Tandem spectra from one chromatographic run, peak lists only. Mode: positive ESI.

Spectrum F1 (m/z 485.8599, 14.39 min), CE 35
87.917,288 | 89.060,999 | 133.086,719 | 181.848,281 | 288.842,330 | 478.893,310

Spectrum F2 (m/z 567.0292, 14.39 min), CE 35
80.873,542 | 89.060,861 | 127.914,463 | 133.086,560 | 264.268,832 | 282.280,999
290.786,466 | 493.961,494 | 527.711,466 | 528.589,551 | 533.682,509

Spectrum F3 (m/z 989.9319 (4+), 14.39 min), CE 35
159.200,85 | 162.383,73 | 164.285,76 | 173.461,999 | 255.123,78 | 286.055,91
292.343,96 | 354.607,87 | 478.229,90 | 989.935,118 | 1257.132,105 | 1783.269,117

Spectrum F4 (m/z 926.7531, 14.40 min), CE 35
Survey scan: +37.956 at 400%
109.101,50 | 154.857,48 | 164.083,249 | 165.091,289 | 166.095,123 | 205.122,80
206.125,72 | 311.328,60 | 368.252,56 | 389.001,58 | 430.382,980 | 431.385,999
432.389,529 | 906.235,63

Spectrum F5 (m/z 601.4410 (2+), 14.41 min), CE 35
133.086,358 | 134.089,90 | 173.459,999 | 177.113,123 | 178.116,63 | 221.138,69
416.258,121 | 417.261,156 | 481.805,81 | 585.451,122 | 917.573,61 | 917.729,82
959.288,77 | 1199.648,68

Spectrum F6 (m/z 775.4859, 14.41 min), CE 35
89.060,746 | 111.092,854 | 112.094,514 | 120.080,468 | 133.086,999 | 168.159,510
309.163,709 | 351.968,617 | 371.248,611 | 406.339,646 | 475.557,606 | 515.810,649
523.603,590 | 544.535,598

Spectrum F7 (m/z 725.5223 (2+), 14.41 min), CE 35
133.086,624 | 173.459,999 | 175.097,75 | 177.112,344 | 189.589,76 | 221.139,212
309.192,107 | 333.484,78 | 341.342,120 | 385.369,80 | 540.783,81 | 717.509,123
725.515,98 | 872.540,96

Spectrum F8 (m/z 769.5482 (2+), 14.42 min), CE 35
131.069,62 | 133.086,734 | 134.520,63 | 173.454,232 | 173.463,999 | 177.112,263
196.763,64 | 221.138,100 | 341.342,124 | 388.916,76 | 945.306,88 | 955.306,83
1137.710,93 | 1213.871,96

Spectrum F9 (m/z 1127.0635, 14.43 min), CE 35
107.086,670 | 109.101,669 | 121.101,690 | 135.117,615 | 149.133,621 | 152.863,536
184.805,602 | 270.058,834 | 449.321,679 | 511.463,718 | 600.413,847 | 618.628,776
718.441,813 | 1087.959,999

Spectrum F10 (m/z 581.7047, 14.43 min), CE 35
77.875,300 | 87.044,346 | 89.060,999 | 294.139,343 | 387.082,344 | 390.753,506
429.470,378 | 438.797,382

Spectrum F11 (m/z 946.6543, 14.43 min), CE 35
102.849,371 | 133.086,999 | 143.886,457 | 143.900,461 | 157.149,527 | 194.826,519
240.961,687 | 252.098,632 | 675.151,683

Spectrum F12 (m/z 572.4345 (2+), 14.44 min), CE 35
133.086,347 | 134.089,80 | 172.270,62 | 173.460,999 | 177.112,132 | 199.126,64
281.782,61 | 371.230,98 | 372.232,93 | 373.235,93 | 554.353,77 | 555.440,149
559.027,62 | 1002.833,68

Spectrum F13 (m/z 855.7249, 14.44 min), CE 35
95.079,23 | 108.862,33 | 191.071,51 | 271.231,47 | 323.129,134 | 325.144,144
496.875,51 | 519.281,64 | 589.426,130 | 797.718,76 | 850.754,66 | 855.724,999

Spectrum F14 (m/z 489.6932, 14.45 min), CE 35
89.060,999 | 110.886,659 | 113.143,567 | 133.086,756 | 149.933,509 | 331.970,552
355.072,630 | 360.211,773 | 472.335,675

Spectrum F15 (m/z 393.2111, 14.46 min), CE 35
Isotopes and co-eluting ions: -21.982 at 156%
77.797,67 | 84.285,69 | 90.805,73 | 123.592,67 | 125.539,66 | 127.338,73
136.080,74 | 150.291,72 | 152.428,73 | 154.865,83 | 173.456,596 | 173.465,470
389.529,81 | 393.211,999

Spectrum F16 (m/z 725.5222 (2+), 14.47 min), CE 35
133.086,642 | 171.686,108 | 173.454,252 | 173.463,999 | 177.113,361 | 199.125,123
221.139,171 | 341.342,118 | 353.219,100 | 364.509,114 | 455.672,100 | 615.049,110
847.073,99 | 996.827,107

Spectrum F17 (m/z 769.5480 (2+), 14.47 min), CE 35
131.071,104 | 133.086,999 | 173.460,743 | 177.112,521 | 199.126,93 | 221.139,276
243.152,91 | 283.175,106 | 341.342,168 | 353.218,98 | 677.535,124 | 761.539,101
769.552,154 | 1004.622,89

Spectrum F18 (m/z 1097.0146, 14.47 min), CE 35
109.101,368 | 121.101,500 | 126.830,325 | 133.086,999 | 149.133,349 | 175.149,407
197.046,356 | 261.031,417 | 330.368,385 | 350.020,524 | 357.338,444 | 484.016,462
623.229,463 | 881.822,518

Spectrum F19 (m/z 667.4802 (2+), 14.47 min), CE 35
133.086,970 | 173.455,919 | 173.465,999 | 177.112,559 | 221.139,250 | 283.264,232
501.253,184 | 650.645,712 | 656.054,195 | 669.419,238 | 848.360,186 | 897.428,185
1012.646,209 | 1055.783,223

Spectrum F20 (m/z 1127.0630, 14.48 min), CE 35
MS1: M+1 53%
107.086,648 | 107.120,421 | 109.101,999 | 121.101,514 | 139.889,485 | 149.133,507
189.164,516 | 208.833,521 | 277.768,685 | 280.817,554 | 405.669,551 | 440.725,607
519.382,684 | 828.145,696

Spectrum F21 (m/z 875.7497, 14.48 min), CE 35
91.885,85 | 95.086,100 | 108.907,104 | 143.971,109 | 151.171,127 | 165.091,999
175.032,138 | 251.277,144 | 264.025,138 | 344.142,149 | 429.371,255 | 578.524,166
735.648,152

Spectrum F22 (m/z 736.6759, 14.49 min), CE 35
174.924,6 | 215.989,7 | 287.931,7 | 304.712,7 | 362.852,8 | 449.909,7
453.211,9 | 458.657,10 | 516.662,7 | 730.566,8 | 730.913,8 | 733.395,9
736.678,999

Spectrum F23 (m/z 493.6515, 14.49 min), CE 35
71.014,433 | 73.028,669 | 77.061,481 | 89.060,999 | 133.086,511 | 174.190,515
205.098,527 | 211.910,604 | 283.204,509

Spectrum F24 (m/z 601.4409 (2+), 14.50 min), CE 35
133.086,276 | 173.458,999 | 173.467,136 | 177.112,201 | 221.766,78 | 240.820,79
246.804,74 | 315.138,76 | 413.806,78 | 417.261,130 | 603.551,107 | 629.103,77
809.378,84 | 848.278,82

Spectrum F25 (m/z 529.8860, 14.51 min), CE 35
89.060,999 | 120.011,358 | 133.086,647 | 201.767,461 | 255.775,364 | 257.232,450
324.232,488 | 348.954,460 | 509.372,410

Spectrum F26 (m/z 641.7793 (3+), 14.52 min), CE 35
173.459,999 | 177.113,118 | 254.585,84 | 303.727,109 | 329.093,99 | 341.750,84
379.400,116 | 491.718,90 | 557.001,109 | 563.905,91 | 624.512,178 | 1085.688,111
1717.011,107 | 1924.978,99

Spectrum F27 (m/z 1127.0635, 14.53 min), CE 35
108.918,428 | 119.940,615 | 156.937,638 | 171.121,690 | 191.984,696 | 266.705,735
308.033,836 | 449.796,927 | 584.484,962 | 774.721,930 | 927.033,941 | 994.919,999

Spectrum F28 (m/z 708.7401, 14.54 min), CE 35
121.066,11 | 133.087,16 | 227.202,24 | 327.082,58 | 383.145,116 | 439.208,157
495.271,328 | 551.334,150 | 553.438,11 | 607.397,174 | 663.461,268 | 708.745,999

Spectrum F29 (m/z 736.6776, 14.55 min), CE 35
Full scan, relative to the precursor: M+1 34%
113.981,6 | 114.900,6 | 123.915,5 | 213.012,8 | 229.004,7 | 236.161,10
246.755,7 | 246.773,8 | 347.847,8 | 390.405,8 | 736.678,999

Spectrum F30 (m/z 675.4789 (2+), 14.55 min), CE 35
133.086,221 | 134.469,59 | 151.306,68 | 173.459,999 | 201.171,75 | 202.303,79
208.063,83 | 221.138,71 | 236.651,74 | 267.367,88 | 267.493,83 | 301.562,86
525.881,83 | 894.049,102

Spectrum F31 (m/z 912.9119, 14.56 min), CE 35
95.086,515 | 131.000,727 | 165.053,566 | 169.058,742 | 189.090,743 | 216.075,745
384.054,899 | 391.817,799 | 877.871,999

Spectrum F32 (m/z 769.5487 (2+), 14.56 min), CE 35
133.086,999 | 173.455,625 | 173.465,799 | 177.113,708 | 199.125,190 | 221.139,297
293.009,155 | 341.343,293 | 353.218,139 | 385.369,310 | 761.542,196 | 769.549,261
801.781,143 | 1048.648,159

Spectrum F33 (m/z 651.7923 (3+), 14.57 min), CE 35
173.461,999 | 177.112,162 | 221.436,76 | 256.694,95 | 264.269,175 | 265.273,89
341.344,86 | 619.158,79 | 619.450,83 | 653.638,90 | 907.077,80 | 1221.355,86
1348.211,88 | 1919.349,89

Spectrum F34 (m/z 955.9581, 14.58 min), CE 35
100.882,166 | 104.982,210 | 271.155,290 | 284.797,288 | 300.701,294 | 345.135,322
920.917,999 | 949.245,332

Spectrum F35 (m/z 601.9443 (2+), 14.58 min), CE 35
133.086,999 | 134.089,292 | 147.346,167 | 147.357,377 | 147.366,234 | 147.377,150
173.456,551 | 173.466,359 | 177.112,387 | 415.255,178 | 416.259,236 | 417.260,237
585.449,292 | 1014.499,156

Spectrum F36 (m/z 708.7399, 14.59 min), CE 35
89.060,13 | 133.087,18 | 227.202,21 | 233.191,12 | 277.218,13 | 327.081,72
383.145,131 | 439.208,184 | 495.271,317 | 512.522,12 | 551.334,158 | 607.397,178
663.460,255 | 708.745,999

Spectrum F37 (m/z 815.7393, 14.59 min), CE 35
165.091,12 | 166.095,12 | 184.073,101 | 530.409,18 | 531.413,40 | 532.415,17
797.726,13 | 798.713,327 | 815.739,999

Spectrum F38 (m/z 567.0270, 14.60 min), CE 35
81.035,509 | 81.047,546 | 89.060,999 | 90.977,838 | 115.846,535 | 183.906,515
226.952,573 | 243.219,668 | 279.924,597 | 282.280,545 | 283.283,799 | 311.295,736
490.494,664

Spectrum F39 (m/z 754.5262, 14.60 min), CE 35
87.044,710 | 87.942,382 | 89.059,452 | 110.909,477 | 125.070,728 | 133.086,914
142.164,641 | 177.113,717 | 223.895,783 | 389.674,831 | 510.415,849 | 527.569,926
551.583,897 | 729.387,999

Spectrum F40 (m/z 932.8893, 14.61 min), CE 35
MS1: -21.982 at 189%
97.932,33 | 101.927,36 | 118.922,42 | 201.763,53 | 201.954,53 | 551.192,65
628.120,75 | 932.884,999

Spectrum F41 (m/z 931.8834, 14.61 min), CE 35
96.126,25 | 109.101,33 | 110.149,25 | 133.086,68 | 211.977,38 | 221.773,36
238.984,35 | 271.204,42 | 323.383,38 | 352.083,43 | 397.285,49 | 458.661,42
922.866,46 | 931.882,999

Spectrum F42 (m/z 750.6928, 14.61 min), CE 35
178.798,6 | 192.231,6 | 308.028,5 | 355.386,7 | 410.127,6 | 436.395,8
474.708,6 | 499.812,6 | 750.693,999

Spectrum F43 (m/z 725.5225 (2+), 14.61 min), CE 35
131.071,60 | 133.086,390 | 173.459,999 | 177.112,204 | 199.126,63 | 221.139,106
283.176,82 | 360.516,63 | 444.026,61 | 702.255,68 | 727.028,95 | 929.343,63
996.041,66 | 1091.286,72

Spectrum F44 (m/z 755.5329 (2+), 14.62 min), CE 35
133.086,90 | 135.247,63 | 139.257,67 | 168.136,64 | 173.460,999 | 285.930,77
289.374,67 | 338.327,88 | 502.326,84 | 512.412,91 | 569.240,94 | 757.737,260
1320.001,94 | 1406.503,87

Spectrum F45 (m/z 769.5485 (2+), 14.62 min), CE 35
133.086,940 | 173.460,999 | 177.112,455 | 199.125,104 | 221.139,188 | 341.343,113
353.219,112 | 385.372,103 | 769.549,159 | 875.879,100 | 916.566,129 | 1136.699,111
1257.920,108 | 1279.118,111

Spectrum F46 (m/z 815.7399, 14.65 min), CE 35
89.060,15 | 109.021,14 | 114.856,13 | 148.971,16 | 165.091,24 | 184.073,161
192.098,24 | 248.231,18 | 252.955,23 | 408.930,19 | 531.412,50 | 532.419,26
798.712,342 | 815.739,999

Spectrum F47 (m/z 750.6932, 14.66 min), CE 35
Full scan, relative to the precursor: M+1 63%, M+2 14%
229.188,5 | 499.189,5 | 709.384,9 | 750.692,999

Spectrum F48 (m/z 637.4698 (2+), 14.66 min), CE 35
133.086,143 | 173.454,444 | 173.464,999 | 177.113,112 | 208.678,93 | 290.037,89
299.063,169 | 304.426,91 | 394.487,101 | 477.035,95 | 639.568,126 | 639.664,159
683.391,91 | 708.731,99

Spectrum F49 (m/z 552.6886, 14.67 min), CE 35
84.967,299 | 89.060,774 | 91.058,330 | 112.879,306 | 116.090,325 | 133.086,999
273.299,329 | 273.982,332 | 289.271,333 | 336.238,351 | 368.017,310 | 422.040,396
503.439,403 | 535.458,467

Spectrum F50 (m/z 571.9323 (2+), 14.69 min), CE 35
133.086,442 | 134.090,88 | 173.459,999 | 177.112,198 | 178.116,107 | 222.143,72
292.808,70 | 371.230,104 | 372.234,70 | 373.233,161 | 429.266,71 | 555.437,287
569.504,69 | 1061.086,69

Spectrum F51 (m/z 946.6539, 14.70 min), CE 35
102.018,554 | 103.984,498 | 141.881,741 | 184.923,858 | 185.965,781 | 225.119,905
235.029,914 | 300.227,999 | 331.370,822 | 346.905,864 | 673.214,876 | 719.958,990

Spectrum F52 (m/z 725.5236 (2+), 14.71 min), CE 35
133.086,999 | 147.346,294 | 147.356,520 | 147.366,235 | 147.377,178 | 173.456,635
173.465,298 | 177.113,331 | 221.139,193 | 354.177,196 | 445.017,175 | 686.460,203
813.424,177 | 1055.874,178

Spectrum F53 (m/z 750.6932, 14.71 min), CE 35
90.923,353 | 94.021,416 | 100.116,428 | 111.894,499 | 118.890,477 | 142.103,514
160.164,502 | 311.379,680 | 401.698,644 | 401.733,726 | 710.382,999

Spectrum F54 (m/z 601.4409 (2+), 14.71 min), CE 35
131.876,123 | 133.086,586 | 173.454,357 | 173.464,999 | 177.112,207 | 199.126,185
343.217,158 | 416.259,212 | 417.260,316 | 439.944,165 | 569.490,143 | 758.558,161
777.148,138 | 1003.303,151

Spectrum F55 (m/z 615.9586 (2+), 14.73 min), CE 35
133.086,187 | 173.457,999 | 173.467,218 | 263.231,69 | 314.627,69 | 407.540,75
448.417,70 | 482.099,70 | 617.582,270 | 813.637,69 | 914.211,74 | 963.081,70
1011.455,78 | 1056.181,76

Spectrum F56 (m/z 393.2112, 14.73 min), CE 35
66.087,59 | 69.070,57 | 89.060,94 | 166.050,58 | 195.123,80 | 243.948,61
245.162,60 | 311.046,66 | 316.127,62 | 354.946,58 | 393.211,999

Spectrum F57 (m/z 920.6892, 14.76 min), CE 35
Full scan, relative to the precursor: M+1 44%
104.880,456 | 112.071,502 | 112.866,502 | 120.111,543 | 132.106,541 | 133.086,630
165.091,764 | 177.113,999 | 326.065,814 | 377.191,781

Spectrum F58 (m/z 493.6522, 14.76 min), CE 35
74.040,593 | 89.060,857 | 100.075,732 | 133.086,999 | 169.987,760 | 324.369,727

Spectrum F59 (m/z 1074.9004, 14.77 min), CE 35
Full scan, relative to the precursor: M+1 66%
114.123,370 | 149.133,394 | 190.035,491 | 225.940,447 | 230.110,420 | 253.298,520
267.335,448 | 271.072,517 | 356.835,524 | 476.130,488 | 608.659,517 | 753.456,491
833.681,543 | 998.795,999

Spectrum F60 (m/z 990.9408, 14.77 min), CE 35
148.894,500 | 194.061,560 | 271.809,566 | 691.655,999 | 692.235,710 | 882.227,675

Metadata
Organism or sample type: Homo sapiens
Instrument: Obitrap ID-X Tribrid
This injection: method: reversed-phase C18, positive ESI, lipidomics; decomposition stage: Skeletonised; time: 219 days post-mortem; material: tibial bone; clinical group: deceased body donor
Study: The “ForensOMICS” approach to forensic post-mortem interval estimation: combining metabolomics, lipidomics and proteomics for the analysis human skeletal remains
